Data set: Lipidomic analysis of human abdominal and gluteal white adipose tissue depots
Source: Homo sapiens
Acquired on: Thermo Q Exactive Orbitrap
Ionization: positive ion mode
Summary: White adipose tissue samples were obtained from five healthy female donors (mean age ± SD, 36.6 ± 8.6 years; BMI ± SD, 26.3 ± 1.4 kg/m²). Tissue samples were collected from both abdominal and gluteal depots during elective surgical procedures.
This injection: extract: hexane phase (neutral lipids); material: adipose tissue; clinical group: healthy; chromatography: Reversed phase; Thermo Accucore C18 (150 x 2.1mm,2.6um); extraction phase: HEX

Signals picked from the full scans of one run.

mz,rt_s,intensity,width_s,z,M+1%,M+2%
388.2549,369,1.2e5,796,-,-,-
261.2218,369,7.3e4,72,-,-,-
280.8909,369,6.1e4,29,-,-,-
553.4879,372,1.3e5,51,-,-,-
390.3224,372,8.9e4,448,-,-,-
336.1293,372,7.3e4,37,-,-,-
255.1960,372,6.5e4,24,-,-,-
354.3010,374,3.1e5,11,2,43,-
546.4374,374,9.3e4,53,-,-,-
464.3747,377,1.4e6,51,1,32,7
376.3152,377,8.8e5,11,2,49,-
751.6215,377,4.2e5,24,-,-,-
801.5538,377,3.7e5,11,-,-,-
596.5106,377,3.6e5,53,1,38,-
293.1747,377,8.7e4,53,-,-,-
289.2744,377,7.1e4,13,-,-,-
427.8471,377,6.8e4,19,-,-,-
565.4056,380,5.3e5,8,-,-,-
552.3933,380,6.7e4,35,-,-,-
432.3008,382,5.2e5,11,-,-,-
324.3267,382,1.3e5,61,-,-,-
259.1331,382,9.4e4,74,-,-,-
407.3141,382,8.5e4,35,-,-,-
368.2206,382,6.4e4,29,-,-,-
304.8962,382,6.3e4,24,-,-,-
656.5102,385,1.0e5,27,-,-,-
746.5641,385,8.0e4,48,-,-,-
423.3268,388,3.1e5,11,-,-,-
326.3423,388,3.0e5,59,1,23,-
294.2410,388,1.2e5,69,-,-,-
551.3937,388,1.1e5,11,-,-,-
307.8572,388,1.0e5,440,-,-,-
818.7233,388,6.5e4,13,-,-,-
499.0802,388,6.2e4,16,-,-,-
450.3376,390,9.2e5,11,1,30,-
472.3195,390,5.5e5,11,-,-,-
683.3678,390,8.3e4,53,-,-,-
322.2722,390,7.2e4,59,-,-,-
301.9008,390,6.4e4,21,-,-,-
454.8662,390,6.3e4,29,-,-,-
552.4844,393,3.5e5,56,-,-,-
508.4584,393,3.3e5,53,1,33,-
386.3998,393,1.2e5,24,-,-,-
373.9003,393,9.5e4,355,-,-,-
554.4428,396,2.0e5,11,-,-,-
907.7775,396,1.1e5,264,-,-,-
299.2222,396,6.6e4,19,-,-,-
447.3842,398,8.1e5,11,-,-,-
257.1000,398,1.1e5,200,-,-,-
253.1803,398,8.5e4,296,-,-,-
680.4820,398,7.5e4,101,-,-,-
554.4186,398,7.2e4,74,-,-,-
866.7786,398,6.7e4,56,-,-,-
556.4218,398,6.2e4,27,-,-,-
601.5230,398,6.1e4,32,-,-,-
836.7701,398,6.0e4,24,-,-,-
365.2782,401,9.4e4,56,-,-,-
779.6598,401,6.9e4,61,-,-,-
906.8458,401,6.7e4,27,-,-,-
266.1732,404,2.3e5,64,-,-,-
495.3568,404,1.8e5,37,-,-,-
273.2622,404,1.4e5,552,-,-,-
879.7453,404,1.0e5,59,-,-,-
561.3389,404,1.0e5,29,-,-,-
616.4600,404,7.9e4,11,-,-,-
372.1669,404,7.9e4,59,-,-,-
904.7631,404,7.4e4,48,-,-,-
507.3676,404,6.7e4,19,-,-,-
668.5467,404,6.3e4,48,-,-,-
460.3644,406,1.6e5,142,-,-,-
400.4158,406,1.0e5,21,-,-,-
905.7637,406,7.6e4,61,-,-,-
391.8299,406,6.9e4,32,-,-,-
341.2692,406,6.6e4,48,-,-,-
322.1866,406,6.4e4,24,-,-,-
478.3901,409,9.6e5,56,1,35,-
338.3423,409,6.2e5,13,-,-,-
502.4113,409,4.0e5,51,1,36,-
471.2882,409,3.3e5,35,1,33,-
881.7587,409,1.4e5,72,1,62,-
488.3592,409,1.0e5,266,-,-,-
865.7693,409,9.4e4,288,-,-,-
674.4124,409,7.6e4,77,-,-,-
411.1198,409,7.5e4,74,-,-,-
477.0976,409,7.0e4,35,-,-,-
560.4523,409,6.2e4,16,-,-,-
552.1979,412,1.0e6,32,1,51,32
509.3251,412,1.0e6,37,1,29,9
327.2534,412,9.1e5,40,1,17,-
259.1545,412,3.6e5,520,-,-,-
446.3166,412,3.6e5,11,-,-,-
371.1017,412,1.4e5,40,-,-,-
426.3952,412,8.5e4,13,-,-,-
966.7973,412,8.3e4,40,-,-,-
603.5357,412,7.3e4,48,-,-,-
255.1959,412,7.0e4,165,-,-,-
853.7277,412,6.7e4,32,-,-,-
370.2955,412,6.4e4,27,-,-,-
332.2801,412,6.1e4,32,-,-,-
485.3611,414,2.0e5,11,-,-,-
463.3793,414,1.4e5,13,-,-,-
464.4319,417,3.5e5,48,1,33,-
467.3143,417,1.5e5,29,-,-,-
659.2885,417,1.2e5,64,-,-,-
259.1908,417,7.0e4,29,-,-,-
396.9076,417,6.2e4,13,-,-,-
445.3323,420,1.8e5,32,-,-,-
612.1649,420,1.2e5,29,-,-,-
417.8037,420,9.5e4,64,-,-,-
359.2053,420,8.0e4,200,-,-,-
289.2743,420,6.7e4,19,-,-,-
478.8449,420,6.3e4,24,-,-,-
776.2335,422,7.8e5,11,1,63,47
340.3580,422,2.0e5,98,-,-,-
971.7531,422,1.7e5,40,1,59,-
308.2801,422,8.1e4,83,-,-,-
342.2280,422,7.6e4,16,-,-,-
368.2204,422,7.4e4,32,-,-,-
710.4919,425,3.4e5,11,-,-,-
964.7822,425,1.4e5,19,-,-,-
969.7380,425,1.2e5,21,1,56,-
277.1288,425,1.2e5,376,-,-,-
505.3533,425,8.5e4,43,-,-,-
267.2323,425,7.8e4,277,-,-,-
568.4585,428,6.0e5,11,1,33,-
420.4056,428,3.5e5,45,1,28,-
765.6447,428,8.1e4,197,-,-,-
370.1289,428,7.7e4,106,-,-,-
602.4283,428,7.6e4,21,-,-,-
746.5643,428,7.4e4,85,-,-,-
504.8607,428,7.2e4,53,-,-,-
403.3786,430,1.3e5,45,-,-,-
417.3774,430,6.3e4,21,-,-,-
306.8522,433,1.8e5,542,-,-,-
424.8978,433,1.5e5,796,-,-,-
453.8621,433,8.3e4,112,-,-,-
722.5949,433,6.7e4,48,-,-,-
499.0798,433,6.6e4,64,-,-,-
510.3566,436,4.0e5,24,1,33,-
536.4330,436,1.2e5,32,-,-,-
447.3737,436,9.2e4,19,-,-,-
279.1806,436,8.2e4,280,-,-,-
586.5420,436,7.9e4,80,-,-,-
319.2848,436,7.5e4,192,-,-,-
315.2727,436,6.4e4,24,-,-,-
554.3404,438,4.8e5,11,-,-,-
289.1802,438,1.7e5,37,-,-,-
866.7784,438,8.3e4,24,-,-,-
818.7235,438,6.8e4,45,-,-,-
915.6694,441,1.3e6,19,1,52,16
537.3141,441,9.8e5,11,1,37,-
582.3717,441,7.5e5,11,-,-,-
366.3735,441,4.7e5,8,-,-,-
559.2954,441,3.9e5,11,-,-,-
859.6071,441,2.5e5,21,-,-,-
469.2948,441,1.5e5,37,-,-,-
931.6434,441,9.3e4,11,-,-,-
328.3579,441,8.6e4,162,-,-,-
546.4000,441,7.0e4,24,-,-,-
251.0006,441,6.6e4,77,-,-,-
829.5439,441,6.3e4,13,-,-,-
376.3790,444,1.7e5,40,-,-,-
359.3526,444,1.6e5,40,-,-,-
404.3013,444,7.7e4,248,-,-,-
414.4314,446,3.5e5,24,-,-,-
496.5100,446,8.8e4,56,-,-,-
448.3916,449,8.5e5,11,1,31,-
916.7104,449,3.6e5,8,-,-,-
315.2536,449,7.1e4,122,-,-,-
294.8788,449,6.9e4,21,-,-,-
443.8331,449,6.6e4,50,-,-,-
598.5061,449,6.5e4,58,-,-,-
431.3527,452,6.9e5,11,-,-,-
427.3790,452,3.7e5,16,-,-,-
444.4058,452,2.1e5,21,-,-,-
556.3649,452,1.6e5,21,-,-,-
472.4373,452,1.5e5,27,-,-,-
290.8671,452,1.2e5,550,-,-,-
385.8736,452,1.0e5,304,-,-,-
780.6710,452,8.1e4,194,-,-,-
836.7700,452,6.5e4,19,-,-,-
425.3635,454,4.4e5,35,1,29,-
358.8545,454,1.0e5,320,-,-,-
492.4430,454,9.7e4,32,-,-,-
477.0975,454,7.2e4,93,-,-,-
638.4730,454,7.1e4,56,-,-,-
554.4186,454,7.0e4,43,-,-,-
615.4882,454,6.5e4,58,-,-,-
915.6688,457,6.7e5,11,1,61,-
307.1908,457,4.8e5,13,-,-,-
649.4028,457,4.4e5,11,-,-,-
520.4369,457,1.5e5,42,-,-,-
469.3935,457,8.2e4,218,-,-,-
257.1904,457,7.7e4,160,-,-,-
585.5295,457,6.6e4,133,-,-,-
258.2068,457,6.6e4,27,-,-,-
259.1908,457,5.8e4,40,-,-,-
506.4215,460,1.4e6,29,1,34,6
517.9031,460,7.6e4,69,-,-,-
490.3756,460,6.7e4,50,-,-,-
535.4005,462,2.7e5,13,-,-,-
376.3064,462,2.1e5,644,-,-,-
370.2955,462,7.6e4,192,-,-,-
325.2012,462,7.2e4,66,-,-,-
520.3336,462,6.9e4,56,-,-,-
651.8672,462,6.2e4,19,-,-,-
499.3194,465,6.6e5,29,1,36,-
457.2736,465,1.2e5,19,-,-,-
601.5231,465,6.7e4,114,-,-,-
332.2800,465,6.6e4,109,-,-,-
495.8348,465,6.6e4,35,-,-,-
269.1752,465,5.9e4,11,-,-,-
470.4209,467,1.4e5,42,-,-,-
409.2723,467,6.5e4,90,-,-,-
352.3578,470,1.1e5,29,-,-,-
558.4024,470,8.9e4,250,-,-,-
463.3198,470,8.2e4,16,-,-,-
644.4943,470,6.3e4,19,-,-,-
540.4272,473,4.6e5,29,1,35,-
433.3660,473,3.1e5,11,-,-,-
411.3841,473,1.8e5,11,-,-,-
281.2116,473,8.1e4,234,-,-,-
545.3824,473,7.2e4,13,-,-,-
443.3531,473,6.7e4,27,-,-,-
412.8536,473,5.8e4,27,-,-,-
372.0665,475,7.6e4,104,-,-,-
516.3917,478,1.1e5,155,-,-,-
443.8329,478,6.6e4,35,-,-,-
257.0999,478,6.0e4,43,-,-,-
432.3325,478,5.7e4,53,-,-,-
355.2847,481,7.7e5,29,1,22,-
694.4608,481,5.5e5,11,-,-,-
850.2526,481,5.3e5,13,1,82,58
530.4425,481,3.5e5,27,1,36,-
328.2571,481,8.0e4,24,-,-,-
603.5353,481,7.2e4,165,-,-,-
546.4891,483,1.6e5,29,-,-,-
558.4740,483,9.1e4,27,-,-,-
476.3085,483,8.3e4,221,-,-,-
373.9004,483,7.4e4,67,-,-,-
836.7698,483,6.0e4,37,-,-,-
337.2356,483,5.9e4,27,-,-,-
419.3526,486,3.5e5,11,-,-,-
268.1994,486,8.4e4,274,-,-,-
838.7479,486,6.9e4,29,-,-,-
417.3467,486,6.9e4,85,-,-,-
510.3910,486,6.6e4,27,-,-,-
513.3888,486,6.1e4,19,-,-,-
272.2224,486,5.6e4,32,-,-,-
479.2625,486,5.6e4,37,-,-,-
626.2166,489,1.5e6,19,1,57,34
467.3176,489,2.7e5,13,-,-,-
497.3614,489,2.7e5,35,1,35,-
371.1017,489,9.6e4,27,-,-,-
270.2796,489,7.5e4,56,-,-,-
598.4454,489,7.1e4,173,-,-,-
475.3794,491,2.2e5,35,-,-,-
302.1449,491,1.2e5,213,-,-,-
616.4604,491,7.1e4,45,-,-,-
513.4196,491,6.5e4,35,-,-,-
269.1752,494,5.9e4,67,-,-,-
424.2033,494,5.3e4,32,-,-,-
447.3839,497,3.9e5,11,-,-,-
725.6129,497,8.8e4,242,-,-,-
602.4284,497,5.3e4,16,-,-,-
267.1722,499,1.1e5,301,-,-,-
374.0637,499,7.1e4,82,-,-,-
443.3529,499,5.6e4,11,-,-,-
450.3474,502,7.2e5,13,1,33,-
428.3654,502,5.3e5,13,-,-,-
576.4667,502,3.9e5,21,1,39,-
427.3580,502,3.3e5,16,-,-,-
569.3647,502,2.3e5,21,1,37,-
585.3598,502,7.9e4,11,-,-,-
458.3486,502,6.6e4,56,-,-,-
644.4926,502,5.8e4,35,-,-,-
933.7765,505,1.0e6,13,1,59,-
569.3860,505,3.1e5,19,1,40,-
978.8348,505,2.9e5,11,-,-,-
564.4303,505,2.8e5,21,1,40,-
414.1835,505,1.1e5,515,-,-,-
592.4611,505,7.7e4,11,-,-,-
879.7471,505,7.7e4,67,-,-,-
747.5354,505,6.3e4,24,-,-,-
878.7476,505,6.1e4,29,-,-,-
638.4731,505,5.8e4,19,-,-,-
448.2927,507,6.6e4,19,-,-,-
499.0799,507,6.3e4,59,-,-,-
346.8807,510,6.3e4,139,-,-,-
315.2536,510,6.3e4,61,-,-,-
722.5942,510,6.3e4,27,-,-,-
395.3315,513,7.9e5,11,1,33,-
494.5670,513,1.6e5,27,1,37,-
259.1330,513,7.8e4,104,-,-,-
325.2013,513,6.5e4,141,-,-,-
322.1866,513,6.5e4,56,-,-,-
513.3888,513,6.4e4,21,-,-,-
623.4539,515,8.0e4,125,-,-,-
259.1909,515,6.3e4,43,-,-,-
432.3329,515,5.2e4,19,-,-,-
1199.7757,518,3.5e5,11,-,-,-
698.4997,518,9.8e4,11,-,-,-
257.1000,518,6.3e4,61,-,-,-
441.3737,521,1.8e5,11,-,-,-
409.3110,523,3.8e5,11,-,-,-
275.2010,523,6.1e4,19,-,-,-
615.4883,523,5.8e4,16,-,-,-
287.2417,523,5.5e4,35,-,-,-
351.0999,526,1.8e5,205,-,-,-
511.3775,526,9.2e4,29,-,-,-
919.8163,526,7.5e4,77,-,-,-
422.3426,529,2.8e5,11,-,-,-
371.3275,529,5.9e4,53,-,-,-
641.8387,531,7.2e4,88,-,-,-
443.8333,531,5.6e4,37,-,-,-
438.3479,534,1.3e6,13,1,29,-
416.3649,534,1.1e6,13,1,33,-
635.5157,534,3.2e5,11,-,-,-
454.3214,534,2.6e5,13,-,-,-
412.8539,534,5.9e4,24,-,-,-
469.3664,537,8.6e5,13,1,30,-
447.3844,537,3.2e5,21,1,28,-
433.3682,537,1.5e5,13,-,-,-
557.4143,537,8.8e4,122,-,-,-
454.8662,537,7.0e4,200,-,-,-
598.5066,537,6.5e4,21,-,-,-
491.1131,537,5.3e4,16,-,-,-
383.3315,539,2.0e5,13,-,-,-
317.1155,539,7.7e4,109,-,-,-
391.1079,539,5.8e4,32,-,-,-
792.7092,539,5.8e4,16,-,-,-
751.6296,539,5.7e4,37,-,-,-
329.2523,539,5.4e4,24,-,-,-
561.1107,539,4.8e4,16,-,-,-
301.1415,542,6.4e5,160,-,-,-
924.2718,542,3.9e5,11,1,87,69
385.1545,542,6.2e4,99,-,-,-
429.2613,542,6.1e4,32,-,-,-
594.4469,542,5.8e4,16,-,-,-
259.9161,542,5.4e4,32,-,-,-
452.2348,542,5.4e4,40,-,-,-
607.3924,545,3.4e5,11,-,-,-
652.4503,545,2.8e5,11,-,-,-
257.1366,545,6.4e4,96,-,-,-
458.3487,545,5.4e4,13,-,-,-
325.2377,545,4.8e4,19,-,-,-
470.3516,547,5.7e4,37,-,-,-
373.2956,547,5.5e4,35,-,-,-
586.4392,550,3.1e5,11,-,-,-
449.3612,550,6.8e4,19,-,-,-
349.0607,550,6.5e4,75,-,-,-
446.8888,550,6.0e4,85,-,-,-
554.4184,550,5.7e4,37,-,-,-
640.5885,555,2.5e5,24,1,47,-
424.2034,555,5.8e4,27,-,-,-
752.6047,555,5.4e4,16,-,-,-
355.2847,558,6.7e5,27,1,25,-
647.4235,558,6.6e5,8,-,-,-
738.5233,558,4.4e5,8,-,-,-
710.4919,558,3.2e5,11,-,-,-
558.4738,558,2.3e5,24,-,-,-
383.3161,558,2.2e5,24,-,-,-
586.5054,558,8.3e4,16,-,-,-
601.4410,558,7.4e4,43,-,-,-
417.8035,558,7.4e4,125,-,-,-
386.8785,558,5.9e4,16,-,-,-
692.8358,558,5.7e4,27,-,-,-
700.2353,561,1.4e6,14,1,62,45
547.4005,561,7.8e5,14,1,38,-
569.3824,561,6.1e5,11,1,41,-
592.4582,561,1.8e5,14,-,-,-
615.4882,561,5.1e4,16,-,-,-
544.4242,563,1.0e5,54,-,-,-
315.2728,563,6.3e4,125,-,-,-
371.1020,563,6.1e4,14,-,-,-
446.3490,563,6.1e4,56,-,-,-
616.4607,563,5.7e4,22,-,-,-
536.1666,566,1.1e6,19,1,44,30
485.3612,566,3.7e5,19,1,31,-
554.4791,566,2.6e5,16,-,-,-
559.4346,566,1.9e5,19,-,-,-
416.3745,566,1.8e5,91,-,-,-
492.4054,566,8.1e4,51,-,-,-
559.4768,566,8.1e4,16,-,-,-
463.3780,566,7.5e4,19,-,-,-
575.5029,566,6.3e4,14,-,-,-
501.3352,569,1.5e5,13,-,-,-
503.4122,569,1.2e5,45,-,-,-
618.3495,569,1.0e5,384,-,-,-
370.1291,569,9.0e4,133,-,-,-
642.4712,569,8.6e4,93,-,-,-
782.6508,569,8.4e4,22,-,-,-
905.7646,569,6.8e4,125,-,-,-
495.8349,569,6.6e4,125,-,-,-
429.1228,569,6.6e4,35,-,-,-
432.3330,569,6.3e4,45,-,-,-
363.1721,569,5.9e4,21,-,-,-
493.3901,572,4.6e5,16,1,34,-
881.7333,572,2.4e5,11,-,-,-
535.4008,572,2.4e5,16,-,-,-
